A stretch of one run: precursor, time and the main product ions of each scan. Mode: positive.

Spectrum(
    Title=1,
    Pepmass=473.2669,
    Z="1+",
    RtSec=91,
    data={415.0100: 100, 446.4820: 33, 455.1534: 30, 428.9745: 26, 384.2858: 22, 399.1633: 20, 385.2744: 20, 417.2437: 18, 388.4241: 18, 413.3705: 16, 437.3480: 11, 400.4235: 10, 303.0136: 9, 454.0999: 8, 223.1913: 8, 215.2180: 8, 222.2639: 6, 269.2242: 5, 355.0927: 5, 357.3434: 4, 391.0912: 3}
)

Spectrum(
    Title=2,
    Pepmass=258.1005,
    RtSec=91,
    data={258.0971: 100, 205.0054: 2, 136.8761: 2, 235.9274: 2, 255.7163: 2, 90.9466: 2, 227.0817: 2}
)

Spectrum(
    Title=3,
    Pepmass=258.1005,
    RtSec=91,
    data={241.2511: 100, 149.1404: 68, 179.9582: 67, 156.1781: 57, 184.0446: 14, 99.0412: 7}
)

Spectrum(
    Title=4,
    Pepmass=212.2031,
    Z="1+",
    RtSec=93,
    data={194.2177: 100, 136.1779: 65, 153.1982: 52, 166.1390: 48, 152.1654: 44, 140.1193: 43, 179.2186: 32, 126.1444: 30, 178.1663: 22}
)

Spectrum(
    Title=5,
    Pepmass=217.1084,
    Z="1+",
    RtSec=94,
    data={173.1995: 100, 155.1561: 77, 199.2243: 63, 129.1633: 9, 176.0786: 5, 158.1529: 2}
)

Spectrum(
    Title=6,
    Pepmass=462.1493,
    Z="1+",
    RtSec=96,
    data={445.1994: 100, 444.3051: 19, 453.8094: 11, 163.1079: 5, 399.2290: 3, 404.2722: 3, 378.1304: 2}
)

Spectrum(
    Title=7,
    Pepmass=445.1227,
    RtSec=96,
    data={429.0458: 100, 363.1052: 21, 341.0787: 10, 427.2597: 4, 387.0753: 3, 196.9996: 3, 360.8896: 2}
)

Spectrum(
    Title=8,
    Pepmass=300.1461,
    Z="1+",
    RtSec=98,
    data={283.1639: 100, 282.3132: 92, 268.3279: 25, 290.7487: 24, 167.1821: 15, 264.0098: 14, 180.1576: 12, 256.2798: 11, 241.0721: 8, 156.1456: 7, 151.1425: 6, 178.1348: 5}
)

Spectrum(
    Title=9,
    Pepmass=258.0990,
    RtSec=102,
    data={258.0970: 100, 167.8818: 2, 129.1648: 2, 204.8091: 2, 225.0440: 2}
)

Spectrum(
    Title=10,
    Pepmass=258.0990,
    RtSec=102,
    data={184.1690: 100, 124.1415: 75, 87.0919: 70, 240.2680: 63, 133.1718: 28, 212.0899: 15}
)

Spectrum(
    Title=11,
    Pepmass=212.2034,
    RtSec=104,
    data={136.1765: 100, 141.1030: 99, 137.1211: 52, 195.1782: 46, 150.0976: 29, 126.0798: 15, 138.1476: 13, 194.1730: 11, 127.0953: 8, 100.0841: 7, 169.2026: 3}
)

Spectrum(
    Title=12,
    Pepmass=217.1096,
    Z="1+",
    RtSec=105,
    data={199.1363: 100, 155.0542: 75, 173.1077: 74, 142.9849: 10, 133.1643: 7, 85.0332: 5, 111.0792: 4}
)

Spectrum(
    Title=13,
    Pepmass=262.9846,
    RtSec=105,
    data={105.1194: 100, 245.3436: 28, 109.1657: 28, 205.2693: 18, 68.1277: 14, 161.1676: 9, 217.5927: 7, 163.2196: 5, 159.2667: 3, 147.2831: 3}
)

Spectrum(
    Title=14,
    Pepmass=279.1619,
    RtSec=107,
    data={220.9702: 100, 182.8576: 87, 149.0237: 85, 110.9229: 81, 236.0871: 74, 168.8926: 71}
)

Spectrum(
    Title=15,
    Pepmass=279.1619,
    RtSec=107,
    data={205.0937: 100, 95.1138: 13, 247.0146: 11, 221.0607: 11, 165.1443: 9, 139.1528: 9, 149.0452: 6, 68.9851: 6, 207.1407: 5, 165.9395: 4, 243.1603: 4, 171.1374: 3, 203.1630: 2, 220.2511: 2, 151.1754: 2}
)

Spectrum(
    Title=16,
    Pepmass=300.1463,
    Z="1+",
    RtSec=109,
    data={283.1685: 100, 269.3254: 67, 242.0948: 29, 158.0924: 24, 181.1714: 17, 168.2104: 15, 208.2290: 12, 198.2053: 10, 125.1534: 5}
)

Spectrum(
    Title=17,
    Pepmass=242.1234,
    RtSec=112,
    data={225.2009: 100, 207.2630: 49, 142.0563: 29, 224.1627: 24, 214.0276: 16, 196.0975: 12, 183.1508: 8, 172.0879: 7, 111.1517: 2}
)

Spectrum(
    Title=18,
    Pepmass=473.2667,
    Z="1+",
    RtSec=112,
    data={391.0835: 100, 357.3479: 46, 384.3318: 37, 414.2878: 35, 321.0382: 32, 455.4229: 30, 398.7641: 28, 442.9780: 23, 428.7648: 23, 415.2130: 22, 388.1171: 21, 285.2511: 17, 339.0276: 13, 131.1755: 13, 433.0725: 11, 385.2051: 10, 413.1866: 10, 341.2108: 9, 369.3881: 9, 174.1058: 6, 279.0455: 6, 456.3248: 5}
)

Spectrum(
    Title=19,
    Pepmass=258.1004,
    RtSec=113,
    data={258.0973: 100, 240.9901: 2, 235.7951: 2, 186.9371: 2, 209.0604: 2}
)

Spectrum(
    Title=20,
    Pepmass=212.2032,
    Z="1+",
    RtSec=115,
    data={86.1179: 100, 179.0223: 31, 152.1042: 20, 126.1589: 16, 138.1480: 9, 140.1795: 9, 152.8142: 2}
)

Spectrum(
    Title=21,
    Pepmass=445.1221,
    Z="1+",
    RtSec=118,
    data={429.0414: 100, 363.0068: 17, 341.1439: 13, 427.4379: 9, 387.0616: 5, 380.4376: 4, 385.0310: 3, 343.2495: 3, 303.0598: 2, 221.7591: 2, 429.7797: 2, 132.9988: 2, 150.9969: 2}
)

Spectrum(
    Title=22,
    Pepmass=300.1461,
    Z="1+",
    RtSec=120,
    data={283.3520: 100, 282.3524: 65, 229.2025: 46, 268.2371: 38, 218.0838: 20, 272.1893: 18, 253.2546: 15, 280.9392: 13, 226.2560: 13, 113.1021: 12, 75.0395: 12, 194.0315: 5, 189.1700: 4}
)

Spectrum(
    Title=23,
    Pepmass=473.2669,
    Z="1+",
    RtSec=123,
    data={391.1015: 100, 456.4219: 82, 455.3772: 54, 415.2785: 39, 431.1200: 30, 445.3620: 22, 297.1733: 22, 139.1074: 21, 166.1516: 15, 384.8552: 13, 387.7985: 8, 293.1738: 8, 339.2021: 6, 301.2431: 6, 299.3707: 3}
)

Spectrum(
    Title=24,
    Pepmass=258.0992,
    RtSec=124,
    data={258.0972: 100, 121.9532: 2, 220.8330: 2, 236.7833: 2, 103.0441: 2, 213.2569: 2, 128.9565: 2}
)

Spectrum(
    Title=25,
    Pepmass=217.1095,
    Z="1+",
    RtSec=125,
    data={173.1076: 100, 199.1222: 88, 155.1211: 72, 129.1549: 9, 161.1476: 8, 111.0150: 8, 176.0561: 5, 175.1309: 3, 158.0480: 3, 83.0753: 3}
)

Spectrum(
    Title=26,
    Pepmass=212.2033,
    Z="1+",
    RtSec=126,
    data={195.2310: 100, 86.0900: 46, 152.1578: 19, 142.1686: 14, 153.1830: 11, 150.0972: 5, 85.1174: 3}
)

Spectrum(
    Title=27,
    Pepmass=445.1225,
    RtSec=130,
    data={429.1172: 100, 428.5042: 29, 363.0487: 20, 427.4474: 20, 341.1224: 10, 436.6605: 7, 311.2574: 6, 387.0869: 6, 369.3852: 4, 384.4250: 4, 426.4500: 4, 204.2419: 4, 403.3902: 4, 416.3330: 3, 325.2545: 3, 365.2705: 3, 359.1642: 3, 226.1606: 3, 373.2997: 2, 331.2998: 2, 318.0875: 2}
)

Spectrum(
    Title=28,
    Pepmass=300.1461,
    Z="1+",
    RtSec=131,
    data={282.3279: 100, 283.3029: 99, 225.0834: 21, 212.1784: 11, 257.3191: 7, 109.1260: 2}
)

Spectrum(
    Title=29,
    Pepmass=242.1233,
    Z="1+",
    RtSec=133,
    data={225.1575: 100, 224.2052: 83, 207.2288: 50, 142.0074: 44, 214.1207: 19, 158.0952: 16, 126.9981: 13, 168.1479: 13, 102.1112: 10, 123.0950: 7, 100.1375: 5, 122.1289: 5}
)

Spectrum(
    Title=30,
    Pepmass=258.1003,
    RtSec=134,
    data={258.0979: 100, 153.0289: 1, 117.8865: 1, 190.8494: 1, 170.7994: 1, 229.0186: 1, 97.0495: 1, 147.8087: 1}
)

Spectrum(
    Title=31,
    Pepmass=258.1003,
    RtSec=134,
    data={240.2144: 100, 241.0620: 63, 169.9174: 34, 152.1598: 29, 224.2135: 20, 200.1464: 15, 76.1004: 13, 176.1277: 9, 159.1319: 5, 142.1888: 4, 187.1130: 4, 230.2473: 3, 85.0827: 2}
)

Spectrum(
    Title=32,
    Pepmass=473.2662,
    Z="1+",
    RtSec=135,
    data={456.4075: 100, 357.1784: 96, 455.4670: 94, 438.1904: 79, 415.1655: 63, 436.9736: 43, 417.3464: 37, 305.2151: 35, 256.1651: 28, 353.3194: 27, 283.2836: 25, 423.4405: 19, 420.1442: 17, 393.2523: 16, 435.0931: 14, 431.2020: 13, 389.3171: 13, 127.0304: 11, 369.0183: 10, 147.1456: 10, 124.8990: 10, 355.2646: 9}
)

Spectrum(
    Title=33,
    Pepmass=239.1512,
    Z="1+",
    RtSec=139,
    data={133.0350: 100, 89.0835: 40, 177.2195: 29, 151.0776: 22, 221.1392: 15, 195.1358: 8, 107.1397: 2}
)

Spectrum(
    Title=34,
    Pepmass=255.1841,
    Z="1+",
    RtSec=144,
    data={195.1827: 100, 144.1201: 40, 209.2377: 30, 88.8745: 23, 238.2389: 23, 114.1169: 20, 121.1072: 17, 212.1460: 16, 177.0126: 16, 112.0555: 16, 187.0505: 14, 155.1782: 13, 76.0997: 11, 126.0695: 9, 179.2115: 7, 183.1880: 5, 196.9493: 4, 138.8665: 4}
)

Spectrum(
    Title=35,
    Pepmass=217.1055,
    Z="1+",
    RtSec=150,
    data={199.1144: 100, 173.0810: 76, 155.0983: 40, 185.0888: 14, 198.1705: 13, 124.1498: 6, 143.1524: 6, 158.1655: 4, 157.0772: 3}
)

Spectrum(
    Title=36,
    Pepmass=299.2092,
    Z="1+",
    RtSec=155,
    data={198.2211: 100, 267.1830: 21, 256.2713: 20, 281.3434: 14, 243.2234: 10, 255.0895: 8, 282.2853: 7, 253.1770: 6, 210.2216: 6, 155.1486: 6, 127.0845: 5, 211.1863: 5, 184.1395: 4, 238.9124: 4, 241.0565: 3, 199.0494: 3}
)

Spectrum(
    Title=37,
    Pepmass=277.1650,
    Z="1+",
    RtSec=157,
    data={195.0319: 100, 259.1837: 85, 203.1374: 81, 217.1701: 33, 245.1277: 27, 244.3019: 27, 219.2400: 27, 249.2882: 23, 127.1582: 22, 129.0504: 20, 218.2132: 13, 231.0865: 11, 260.0898: 10, 192.2099: 10, 121.1428: 9, 221.1009: 7, 232.2508: 6, 247.0055: 4, 220.2020: 3, 152.1146: 2}
)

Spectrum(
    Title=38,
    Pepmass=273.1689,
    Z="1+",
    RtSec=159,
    data={255.3193: 100, 245.3113: 82, 246.1844: 46, 173.0878: 43, 203.1053: 27, 157.0533: 24, 183.1950: 23, 229.1830: 22, 243.1626: 14, 149.0506: 13, 189.1606: 12, 163.1360: 11, 213.2619: 9, 119.1489: 7, 198.8531: 5, 95.1077: 5}
)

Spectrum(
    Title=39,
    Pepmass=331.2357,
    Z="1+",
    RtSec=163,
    data={185.1071: 100, 199.0939: 18, 256.2037: 12, 187.0867: 9, 313.2708: 4, 270.2125: 3}
)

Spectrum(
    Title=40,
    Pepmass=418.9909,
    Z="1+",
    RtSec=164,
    data={186.9963: 100, 104.9928: 87, 172.9807: 19, 254.9829: 7, 268.9992: 7, 90.9767: 7, 158.1950: 3, 314.1374: 3, 385.8295: 3, 395.2589: 3, 269.9176: 3, 102.9964: 3, 340.8782: 2, 104.8873: 2, 213.2234: 2, 351.8105: 2, 109.9607: 2}
)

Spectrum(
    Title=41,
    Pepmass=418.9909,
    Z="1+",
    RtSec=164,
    data={269.0021: 100, 254.9993: 91, 337.0527: 13, 401.2892: 9, 351.1952: 7, 402.3643: 6, 187.0798: 5, 336.1427: 3, 376.2390: 3}
)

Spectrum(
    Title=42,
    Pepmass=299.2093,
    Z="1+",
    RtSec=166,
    data={198.2490: 100, 267.2169: 60, 281.2440: 32, 155.1680: 19, 255.1003: 17, 238.1686: 15, 199.1365: 14, 241.2464: 12, 224.2699: 11, 212.8044: 10, 256.2260: 10, 245.2625: 6, 211.2612: 6, 116.0685: 6, 227.2302: 5, 128.1039: 5, 263.3042: 4, 205.9051: 4, 165.9720: 4, 188.2075: 3, 237.2204: 3, 115.0621: 3}
)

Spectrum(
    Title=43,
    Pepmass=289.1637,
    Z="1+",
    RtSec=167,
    data={231.2942: 100, 271.2306: 72, 257.1848: 65, 243.1197: 55, 272.1203: 48, 199.1655: 38, 228.1540: 30, 247.2017: 27, 175.2142: 27, 201.2403: 25, 245.1118: 24, 89.1076: 23, 107.1164: 21, 215.2478: 17, 183.1030: 13, 230.1945: 4, 220.8494: 2}
)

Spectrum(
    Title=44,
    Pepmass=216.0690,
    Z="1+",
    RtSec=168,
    data={216.0674: 100, 112.1125: 8, 157.0268: 7, 128.0141: 2, 132.0468: 1, 192.1518: 1, 207.7612: 1, 132.1641: 1, 134.8343: 1}
)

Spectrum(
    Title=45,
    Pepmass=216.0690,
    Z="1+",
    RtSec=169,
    data={198.2267: 100, 84.1088: 58, 155.0095: 40, 130.1725: 18, 123.0720: 18, 199.2499: 11, 185.2111: 10, 157.0250: 7}
)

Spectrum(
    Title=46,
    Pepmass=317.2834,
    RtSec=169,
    data={256.2285: 100, 317.2817: 58, 128.9541: 10, 234.9189: 6}
)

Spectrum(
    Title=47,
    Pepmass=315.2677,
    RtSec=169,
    data={254.2126: 100, 315.2650: 41}
)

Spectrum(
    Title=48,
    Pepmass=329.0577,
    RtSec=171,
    data={268.1945: 100, 311.2596: 94, 287.0407: 84, 252.9385: 38, 271.1079: 21, 250.9244: 20, 175.0076: 17, 117.0103: 17, 269.1472: 15, 297.2373: 14, 255.2530: 13, 312.1053: 12, 219.1751: 11, 133.0911: 10, 237.2421: 10, 246.9843: 10, 193.1610: 9, 177.1695: 7, 197.1638: 6, 283.2134: 5, 214.1496: 5, 227.1648: 4}
)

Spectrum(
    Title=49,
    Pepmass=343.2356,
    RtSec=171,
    data={201.1608: 100, 282.2441: 79, 343.2373: 45, 199.1453: 26, 116.0713: 17, 324.0104: 5, 197.1295: 4, 159.1136: 4, 183.8248: 3, 302.0930: 2, 220.2189: 2, 272.7052: 2, 211.8725: 2, 94.8633: 2, 162.8879: 2, 249.1297: 2, 336.0912: 2, 148.9528: 2}
)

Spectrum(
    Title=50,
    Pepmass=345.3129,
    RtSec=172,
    data={284.2599: 100, 345.3132: 51, 262.9829: 10, 104.9926: 10}
)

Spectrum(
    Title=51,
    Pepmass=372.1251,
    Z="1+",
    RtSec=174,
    data={302.1683: 100, 354.4350: 71, 356.1931: 52, 259.1521: 37, 326.1793: 36, 353.3690: 32, 355.3187: 25, 290.3044: 25, 328.3222: 21, 337.3751: 21, 88.0108: 19, 100.0734: 16, 336.3232: 15, 310.2689: 15, 340.3352: 14, 363.2148: 13, 314.1042: 12, 267.3366: 11, 268.2592: 11, 277.3459: 10, 101.1130: 9, 147.0922: 8}
)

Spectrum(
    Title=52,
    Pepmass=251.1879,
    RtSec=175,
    data={117.0568: 100, 175.1687: 29, 129.0928: 23, 193.1217: 21, 195.2038: 13, 135.0399: 12, 167.1036: 10, 163.1109: 7, 205.1284: 7, 177.0572: 5, 89.0828: 5, 173.9342: 4, 165.1645: 3, 232.2397: 3}
)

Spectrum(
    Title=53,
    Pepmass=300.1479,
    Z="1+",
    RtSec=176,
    data={283.1990: 100, 282.3355: 60, 268.3253: 38, 281.3363: 26, 199.2247: 22, 242.0971: 20, 206.2517: 18, 227.2868: 17, 180.2158: 15, 198.0705: 13, 265.2071: 11, 248.2515: 11, 244.2224: 10, 269.2067: 9, 253.0881: 9, 197.1684: 7, 255.1704: 7, 179.2037: 5, 254.1304: 4, 284.0649: 3, 112.1127: 2}
)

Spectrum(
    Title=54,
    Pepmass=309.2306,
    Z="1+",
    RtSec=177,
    data={117.0588: 100, 175.1235: 80, 233.1330: 34, 193.1219: 30, 251.1497: 24, 59.0367: 14, 291.2638: 14, 115.1393: 7, 211.2096: 4, 99.1187: 3, 292.2690: 3}
)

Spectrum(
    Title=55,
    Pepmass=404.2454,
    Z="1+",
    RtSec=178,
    data={317.0298: 100, 386.3678: 51, 237.2411: 36, 323.0597: 34, 341.3949: 32, 259.1327: 25, 385.1494: 24, 336.9631: 22, 346.3419: 21, 321.2397: 18, 347.0236: 15, 287.1967: 15, 212.0351: 15, 343.7494: 15, 155.1906: 14, 334.2055: 14, 102.1040: 14, 270.2148: 12, 266.2144: 10, 230.2029: 10, 369.3299: 9, 322.0962: 8}
)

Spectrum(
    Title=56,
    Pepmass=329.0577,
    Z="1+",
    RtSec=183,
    data={311.2247: 100, 268.2381: 33, 252.9862: 20, 310.3331: 6, 251.0308: 5, 254.2005: 5, 293.3056: 4, 255.1947: 4, 271.0526: 4, 137.0862: 3, 174.9799: 3, 287.1711: 3, 75.0846: 3, 181.1912: 2, 123.0365: 2}
)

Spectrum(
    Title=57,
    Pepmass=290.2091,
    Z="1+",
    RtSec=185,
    data={273.1082: 100, 272.1817: 41, 258.2340: 22, 255.2721: 12, 89.0705: 12, 134.1783: 11, 205.0857: 9, 173.1187: 9, 74.0276: 8, 194.0626: 7, 171.0620: 5, 215.1737: 5}
)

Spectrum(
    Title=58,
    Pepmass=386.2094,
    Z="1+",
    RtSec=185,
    data={323.9998: 100, 255.9138: 70, 128.9552: 62, 194.1166: 57, 143.8176: 57}
)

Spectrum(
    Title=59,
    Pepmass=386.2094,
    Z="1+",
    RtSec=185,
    data={369.3748: 100, 368.3588: 66, 328.3171: 40, 251.2189: 23, 330.1457: 23, 324.3987: 22, 184.0256: 21, 354.1916: 21, 236.2150: 20, 327.1339: 17, 337.2643: 17, 135.1353: 16, 137.0457: 15, 377.8706: 13, 344.0479: 13, 170.1015: 13, 244.2774: 12, 299.3045: 11, 303.1731: 10, 287.2292: 9, 187.1859: 9, 345.0926: 8}
)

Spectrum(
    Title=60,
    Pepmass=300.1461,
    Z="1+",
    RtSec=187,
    data={300.1461: 100, 254.2127: 6, 255.2159: 2, 221.8094: 1, 237.2985: 1, 118.0138: 1}
)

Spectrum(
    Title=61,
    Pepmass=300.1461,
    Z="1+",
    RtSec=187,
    data={254.2600: 100, 283.3064: 42, 255.2020: 32, 257.0779: 11, 145.1613: 10, 240.1743: 8, 162.1886: 6, 237.2807: 6, 123.0338: 5, 242.0061: 5, 265.1957: 5, 183.0966: 4, 243.2216: 4, 158.1153: 3, 226.0110: 3, 143.0772: 3, 169.1183: 3, 135.1149: 2}
)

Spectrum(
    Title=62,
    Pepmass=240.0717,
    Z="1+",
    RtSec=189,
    data={152.0173: 100, 240.0705: 5, 100.0107: 2}
)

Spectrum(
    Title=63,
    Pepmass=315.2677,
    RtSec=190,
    data={254.2125: 100, 315.2652: 45}
)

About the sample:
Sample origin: Homo sapiens
Mass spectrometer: LTQ Orbitrap Velos
Sample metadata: strain: HEK293T; treatment: viral protein M plasmid; time: 48 h; material: cells
Title: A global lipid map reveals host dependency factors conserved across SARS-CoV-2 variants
